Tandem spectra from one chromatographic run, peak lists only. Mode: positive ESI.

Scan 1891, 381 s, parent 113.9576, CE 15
97.7846 | 100

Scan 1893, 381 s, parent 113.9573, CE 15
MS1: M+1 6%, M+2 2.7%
60.0410 | 25
60.8899 | 53
66.0519 | 58
73.8832 | 55
89.9791 | 25
90.0972 | 100
93.1126 | 60
96.9651 | 45
99.8947 | 89
103.0687 | 73
106.1245 | 87

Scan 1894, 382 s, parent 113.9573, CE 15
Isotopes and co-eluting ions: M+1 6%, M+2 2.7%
85.9117 | 40
105.2271 | 32
111.6001 | 100

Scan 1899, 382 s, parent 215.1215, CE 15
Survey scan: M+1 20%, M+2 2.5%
96.9554 | 62
131.9599 | 96
155.9368 | 52
158.1321 | 42
160.8927 | 77
187.1062 | 85
211.0776 | 42
215.1198 | 100

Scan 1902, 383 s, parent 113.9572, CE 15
56.5987 | 14
58.3914 | 6
59.9436 | 7
61.6318 | 13
61.7869 | 6
65.2225 | 13
73.4123 | 8
74.3657 | 10
83.6735 | 5
94.7111 | 11
97.3249 | 6
98.6603 | 5
98.9974 | 4
99.7200 | 6
100.7967 | 100
100.8380 | 4
101.6310 | 9

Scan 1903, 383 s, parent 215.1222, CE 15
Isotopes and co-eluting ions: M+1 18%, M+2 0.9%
95.9690 | 38
96.9295 | 19
114.9481 | 9
121.1515 | 9
126.0630 | 40
136.9264 | 41
145.0206 | 13
171.0842 | 17
180.9889 | 15
215.1208 | 100

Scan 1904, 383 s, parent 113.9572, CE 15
77.5075 | 100

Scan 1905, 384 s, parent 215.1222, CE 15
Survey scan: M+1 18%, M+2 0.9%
103.0519 | 26
112.9497 | 10
116.9250 | 22
133.0947 | 10
134.9333 | 22
173.0164 | 12
215.1208 | 100

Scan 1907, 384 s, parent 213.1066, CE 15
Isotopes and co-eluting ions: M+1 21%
89.9571 | 37
94.0304 | 100
116.1401 | 91
122.9622 | 42
126.9637 | 25
138.9576 | 45
151.9719 | 45
154.8099 | 26
159.1955 | 86
206.0881 | 29
213.1056 | 89

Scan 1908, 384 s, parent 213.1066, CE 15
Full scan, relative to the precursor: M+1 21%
68.9530 | 100
72.9292 | 14
100.9233 | 7
139.0300 | 14
167.1724 | 27
185.7811 | 7
213.1056 | 29

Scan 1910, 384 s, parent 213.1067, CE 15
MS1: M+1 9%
52.0264 | 87
63.9453 | 90
79.1152 | 29
85.9966 | 21
92.1183 | 25
104.9506 | 17
106.9531 | 15
107.9095 | 36
120.8437 | 100
124.8900 | 14
134.9392 | 35
145.0474 | 12
152.9739 | 42
157.0195 | 34
178.1922 | 12
180.9190 | 96
182.2002 | 18
190.8657 | 18
191.8513 | 35
200.1176 | 26
213.1038 | 12

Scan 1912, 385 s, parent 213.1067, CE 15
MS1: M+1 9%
88.9559 | 35
96.9174 | 28
96.9522 | 87
124.8875 | 26
125.0207 | 44
130.9323 | 59
176.8713 | 41
198.8300 | 33
204.0707 | 35
210.9895 | 76
213.1049 | 100

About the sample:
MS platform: Waters SYNAPT G2-S
